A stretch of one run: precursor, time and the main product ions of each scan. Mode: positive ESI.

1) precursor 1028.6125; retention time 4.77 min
tall (> 50 %) at m/z 621.309.
medium (10–50 %) at m/z 638.335 1028.612.
short (≤ 10 %) at m/z 509.186 565.249.

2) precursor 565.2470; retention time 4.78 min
tall (> 50 %) at m/z 509.183 565.242.
medium (10–50 %) at m/z 223.053 453.119.
short (≤ 10 %) at m/z 215.144 241.063 271.205 279.114 297.123 335.177 377.084 397.060 470.094.

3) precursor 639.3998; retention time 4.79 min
tall (> 50 %) at m/z 622.312.
medium (10–50 %) at m/z 509.184 510.188 566.251.
short (≤ 10 %) at m/z 223.052 224.055 271.206 272.209 279.115 280.118 335.178 336.181 453.123 454.126 565.247 621.308.

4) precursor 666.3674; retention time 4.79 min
tall (> 50 %) at m/z 621.309 666.365.
medium (10–50 %) at m/z 509.183.
short (≤ 10 %) at m/z 223.058 271.206 433.153 453.120 565.248.

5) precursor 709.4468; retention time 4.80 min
tall (> 50 %) at m/z 88.113.
medium (10–50 %) at m/z 89.117.
short (≤ 10 %) at m/z 621.313.

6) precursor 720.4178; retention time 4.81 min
tall (> 50 %) at m/z 720.412.
medium (10–50 %) at m/z 100.113.
short (≤ 10 %) at m/z 184.073 326.094 509.174 621.309 660.261 698.274 718.087.

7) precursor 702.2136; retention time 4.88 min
tall (> 50 %) at m/z 355.070 371.101 702.213.
medium (10–50 %) at m/z 223.064 281.051 341.018 429.088 445.119 667.174.
short (≤ 10 %) at m/z 73.048 149.045 207.032 225.042 266.999 268.978 285.010 297.082 299.060 315.093 359.029 415.036 463.128 503.110 519.138 651.145 685.189.

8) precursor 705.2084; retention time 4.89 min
tall (> 50 %) at m/z 705.211.
medium (10–50 %) at m/z 355.070 356.070 357.068 358.067 371.098 372.103 373.099 374.099 431.087 432.087 447.114 448.117 670.178.
short (≤ 10 %) at m/z 223.062 224.064 225.061 281.050 282.051 283.046 341.019 342.016 343.014 344.019 429.087 430.090 445.123 446.121.

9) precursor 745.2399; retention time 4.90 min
tall (> 50 %) at m/z 745.243.
medium (10–50 %) at m/z 59.063 620.905.
short (≤ 10 %) at m/z 59.083 104.108 125.113 184.073 344.010 353.218 518.820 540.905 560.783 578.832 622.897 622.932 641.086 650.064 659.281 683.018 685.000.

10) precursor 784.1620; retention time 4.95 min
tall (> 50 %) at m/z 611.035 784.157.
medium (10–50 %) at m/z 135.061 460.948 522.968 599.035 673.050 689.079.
short (≤ 10 %) at m/z 184.074 197.080 537.018 540.975 584.972 609.094 661.045 673.020 677.076 677.099 689.106 749.137 749.254 767.108.

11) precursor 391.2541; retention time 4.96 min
tall (> 50 %) at m/z 149.024.
medium (10–50 %) at m/z 167.034.
short (≤ 10 %) at m/z 57.072 71.087 113.133 279.160.

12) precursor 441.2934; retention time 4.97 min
tall (> 50 %) at m/z 441.298.
medium (10–50 %) at m/z 172.944 214.954 276.980 380.985.
short (≤ 10 %) at m/z 172.961 188.889 190.958 214.991 216.942 232.880 232.967 258.952 258.979 260.955 274.922 275.012 275.021 276.946 278.945 278.967 318.925 338.988 339.217 364.186 378.950 381.009 424.257.

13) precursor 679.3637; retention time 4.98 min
tall (> 50 %) at m/z 679.358.
short (≤ 10 %) at m/z 59.063 184.074 335.222 452.844 556.908 599.857.

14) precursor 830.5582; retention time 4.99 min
tall (> 50 %) at m/z 830.557.
medium (10–50 %) at m/z 184.074 685.468.
short (≤ 10 %) at m/z 561.348 574.354 630.425 645.438 674.430 684.466 686.471 714.461 717.448 717.486 730.475 768.372 784.552 813.248.

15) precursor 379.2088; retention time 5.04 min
tall (> 50 %) at m/z 214.955.
medium (10–50 %) at m/z 149.020 196.944 232.963 256.968 257.000 258.934 274.978 275.012 318.962 319.153.
short (≤ 10 %) at m/z 145.907 172.931 172.944 172.953 216.953 258.965 274.884 275.172 276.961.

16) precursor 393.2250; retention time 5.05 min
tall (> 50 %) at m/z 149.024 150.027.
medium (10–50 %) at m/z 113.133 151.028 167.031 168.040.
short (≤ 10 %) at m/z 57.073 71.088 72.090 152.819 169.038 263.157 280.166 281.161.

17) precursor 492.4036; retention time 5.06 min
tall (> 50 %) at m/z 102.128 475.293.
medium (10–50 %) at m/z 251.048 307.113 363.169 419.221 419.252 492.402.
short (≤ 10 %) at m/z 307.104.

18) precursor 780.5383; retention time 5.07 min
tall (> 50 %) at m/z 780.545.
medium (10–50 %) at m/z 184.073 682.558.
short (≤ 10 %) at m/z 264.270 410.193 520.515 592.403 597.484 622.401.

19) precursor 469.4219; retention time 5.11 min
tall (> 50 %) at m/z 409.362 427.375.
medium (10–50 %) at m/z 391.354.
short (≤ 10 %) at m/z 428.360 429.375 429.392.

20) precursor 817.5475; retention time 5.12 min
tall (> 50 %) at m/z 817.544.
medium (10–50 %) at m/z 179.107 219.173 526.286 632.341 688.393 744.459 800.511.
short (≤ 10 %) at m/z 163.111 184.075 235.175 346.178 364.184 414.264 415.281 452.206 470.221 470.237 470.261 576.253 576.270 582.349 632.309 697.515 713.503 755.479 757.535 800.550.

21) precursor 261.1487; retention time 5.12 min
tall (> 50 %) at m/z 98.975.
medium (10–50 %) at m/z 99.982 116.983 139.998 141.015 141.040 158.997 159.032 160.003 160.036 201.028 201.053 220.025.
short (≤ 10 %) at m/z 140.977 157.018 200.058.

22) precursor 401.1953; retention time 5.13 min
tall (> 50 %) at m/z 401.190.
medium (10–50 %) at m/z 289.065 296.954.
short (≤ 10 %) at m/z 59.064 289.080 341.089 384.951.

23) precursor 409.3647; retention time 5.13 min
tall (> 50 %) at m/z 149.023 150.027 392.288.
medium (10–50 %) at m/z 167.032 280.164 409.361.
short (≤ 10 %) at m/z 71.088 113.134 114.140 121.028 168.040 261.144 279.156 391.357.

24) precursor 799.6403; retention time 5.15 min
tall (> 50 %) at m/z 391.285 392.290 799.632.
medium (10–50 %) at m/z 149.023 184.074 279.164 397.294 781.566.
short (≤ 10 %) at m/z 113.135 150.029 167.033 173.041 261.153 280.160 397.330 408.313 409.303 415.304 518.314 599.485 737.247 737.333 764.266 779.484 781.544.

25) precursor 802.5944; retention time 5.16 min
tall (> 50 %) at m/z 784.582 802.586.
medium (10–50 %) at m/z 184.072.
short (≤ 10 %) at m/z 355.070 445.118 529.267 784.630.

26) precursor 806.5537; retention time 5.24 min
tall (> 50 %) at m/z 806.553.
medium (10–50 %) at m/z 184.073 661.466.
short (≤ 10 %) at m/z 222.090 282.111 341.124 354.135 366.201 477.320 478.328 494.303 537.343 550.348 564.365 569.334 578.386 592.392 606.411 621.430 649.430 650.438 653.426 660.461 689.463 690.473 693.462 706.462 760.544.

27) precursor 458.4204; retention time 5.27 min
tall (> 50 %) at m/z 458.421.
medium (10–50 %) at m/z 174.148 325.308.
short (≤ 10 %) at m/z 71.088 98.099 156.135 173.041 186.017 398.302 427.230.

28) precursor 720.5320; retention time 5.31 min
tall (> 50 %) at m/z 720.536.
medium (10–50 %) at m/z 184.075 518.492.
short (≤ 10 %) at m/z 149.021 185.094 186.966 313.148 330.252 370.254 461.790 500.479 500.490 540.491 558.514 690.995.

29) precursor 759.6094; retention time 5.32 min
tall (> 50 %) at m/z 184.073 701.558.
medium (10–50 %) at m/z 759.620.
short (≤ 10 %) at m/z 185.077 700.491.

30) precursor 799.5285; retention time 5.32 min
tall (> 50 %) at m/z 799.526.
medium (10–50 %) at m/z 391.287 392.287.
short (≤ 10 %) at m/z 104.106 149.023 167.040 184.073 279.167 444.226 503.294 650.406 680.432 685.279 781.521.

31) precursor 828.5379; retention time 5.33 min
tall (> 50 %) at m/z 828.538.
medium (10–50 %) at m/z 669.373 683.449.
short (≤ 10 %) at m/z 184.072 388.186 428.214 441.244 500.313 501.264 529.392 545.394 559.343 599.456 613.363 624.388 625.378 628.389 643.387 643.432 669.410 672.436 675.400 682.433 684.466 688.425 723.465 728.449 782.534.

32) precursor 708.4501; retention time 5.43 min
tall (> 50 %) at m/z 708.443.
medium (10–50 %) at m/z 88.113 621.343.
short (≤ 10 %) at m/z 184.072 185.078 281.060 317.153 414.274 488.488 525.518 544.203 578.154 593.535 594.986 626.223 646.279 648.166 648.232 667.236 691.102 691.176 706.292.

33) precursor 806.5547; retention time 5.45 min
tall (> 50 %) at m/z 806.552.
medium (10–50 %) at m/z 184.073 537.341 621.435 650.436.
short (≤ 10 %) at m/z 222.088 282.109 310.177 341.123 354.130 366.205 425.217 438.224 477.317 478.324 508.301 550.349 564.364 569.329 578.379 592.397 606.410 648.420 649.430 653.423 661.465 666.434 760.549.

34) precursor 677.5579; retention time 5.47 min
tall (> 50 %) at m/z 677.556.
medium (10–50 %) at m/z 184.071.
short (≤ 10 %) at m/z 125.002 185.073.

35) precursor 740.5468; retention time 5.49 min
tall (> 50 %) at m/z 740.543.
medium (10–50 %) at m/z 350.338 350.360.
short (≤ 10 %) at m/z 88.114 184.076 528.478 709.021.

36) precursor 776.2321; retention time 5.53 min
tall (> 50 %) at m/z 355.070 371.101 776.228.
medium (10–50 %) at m/z 223.063 281.051 297.082 341.018 429.089 445.119 503.107 519.137 741.193.
short (≤ 10 %) at m/z 147.065 149.044 207.031 221.083 225.041 266.999 285.010 299.060 359.027 389.111 415.034 725.162.

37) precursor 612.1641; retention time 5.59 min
tall (> 50 %) at m/z 281.052 355.070 612.162.
medium (10–50 %) at m/z 207.037 223.063 297.083 299.063 371.099 595.124 595.144.
short (≤ 10 %) at m/z 220.276 225.042 267.001 297.065 371.083 371.115 373.068 373.093.

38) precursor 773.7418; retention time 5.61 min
tall (> 50 %) at m/z 184.075 383.326.
medium (10–50 %) at m/z 620.510 714.496 715.575 753.520.
short (≤ 10 %) at m/z 336.264 383.185 391.283 738.581 756.535.

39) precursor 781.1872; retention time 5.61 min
tall (> 50 %) at m/z 184.073.
medium (10–50 %) at m/z 283.047 357.066 358.069 359.067 372.102 373.100 374.101 375.099 431.091 432.088 447.116 448.119 449.118 506.102 746.188.
short (≤ 10 %) at m/z 282.051 344.016 345.013 355.072 356.069 360.069 371.099 376.095 433.087 434.089 505.118 508.108.

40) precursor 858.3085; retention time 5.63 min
tall (> 50 %) at m/z 534.965 596.974 685.063 858.303.
medium (10–50 %) at m/z 100.114 135.063 184.081 209.080 477.047 673.045 741.558 763.117 797.160 798.147 805.236.
short (≤ 10 %) at m/z 97.074 104.108 522.957 522.978 534.938 534.985 601.094 751.103 763.024 765.141.

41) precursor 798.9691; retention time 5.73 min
tall (> 50 %) at m/z 391.282.
medium (10–50 %) at m/z 149.024 279.160.
short (≤ 10 %) at m/z 113.134 167.034 184.072 408.309 756.553.

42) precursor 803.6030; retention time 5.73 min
tall (> 50 %) at m/z 219.174 220.177.
medium (10–50 %) at m/z 221.180 786.528.
short (≤ 10 %) at m/z 203.143 413.265 730.470 785.526.

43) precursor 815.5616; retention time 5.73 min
tall (> 50 %) at m/z 757.556 815.568.
medium (10–50 %) at m/z 184.073 219.176.
short (≤ 10 %) at m/z 185.076 220.182 756.535 756.568 780.514.

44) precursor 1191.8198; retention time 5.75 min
tall (> 50 %) at m/z 801.548.
medium (10–50 %) at m/z 219.174 784.526.
short (≤ 10 %) at m/z 1191.803.

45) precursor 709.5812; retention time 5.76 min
tall (> 50 %) at m/z 709.581.
medium (10–50 %) at m/z 526.516 650.508.
short (≤ 10 %) at m/z 184.073 496.505 502.487 502.510 520.500 648.451.

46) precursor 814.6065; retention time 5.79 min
tall (> 50 %) at m/z 756.551.
medium (10–50 %) at m/z 184.073 814.600.

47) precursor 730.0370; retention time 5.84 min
tall (> 50 %) at m/z 730.037.
medium (10–50 %) at m/z 184.074.
short (≤ 10 %) at m/z 264.269 280.261 360.987 461.279 470.284 502.498 520.508 670.497 697.393 697.424 700.496.

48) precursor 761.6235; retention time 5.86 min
tall (> 50 %) at m/z 703.575.
medium (10–50 %) at m/z 184.073.

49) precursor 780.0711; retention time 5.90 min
tall (> 50 %) at m/z 184.072 596.479 720.460 758.574.
medium (10–50 %) at m/z 574.496 595.465 720.499 749.021 757.538 757.566 758.549 759.572 762.624 771.542 777.570 778.538.
short (≤ 10 %) at m/z 125.004 146.982 185.076 186.076 703.573 719.468 756.547 756.578 777.066.

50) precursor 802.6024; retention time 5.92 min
tall (> 50 %) at m/z 744.551.
medium (10–50 %) at m/z 184.073.
short (≤ 10 %) at m/z 219.174 502.325 503.335.

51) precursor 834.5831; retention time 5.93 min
tall (> 50 %) at m/z 834.584.
medium (10–50 %) at m/z 184.073 689.494.
short (≤ 10 %) at m/z 222.088 341.122 354.129 366.205 452.243 505.349 506.362 565.372 578.380 597.366 606.409 634.440 649.464 676.455 677.458 678.465 681.451 688.489 717.493 718.499 721.481 734.490 776.576 788.574 831.905.

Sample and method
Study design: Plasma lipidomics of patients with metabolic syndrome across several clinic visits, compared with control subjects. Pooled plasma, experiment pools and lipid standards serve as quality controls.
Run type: pooled QC
Data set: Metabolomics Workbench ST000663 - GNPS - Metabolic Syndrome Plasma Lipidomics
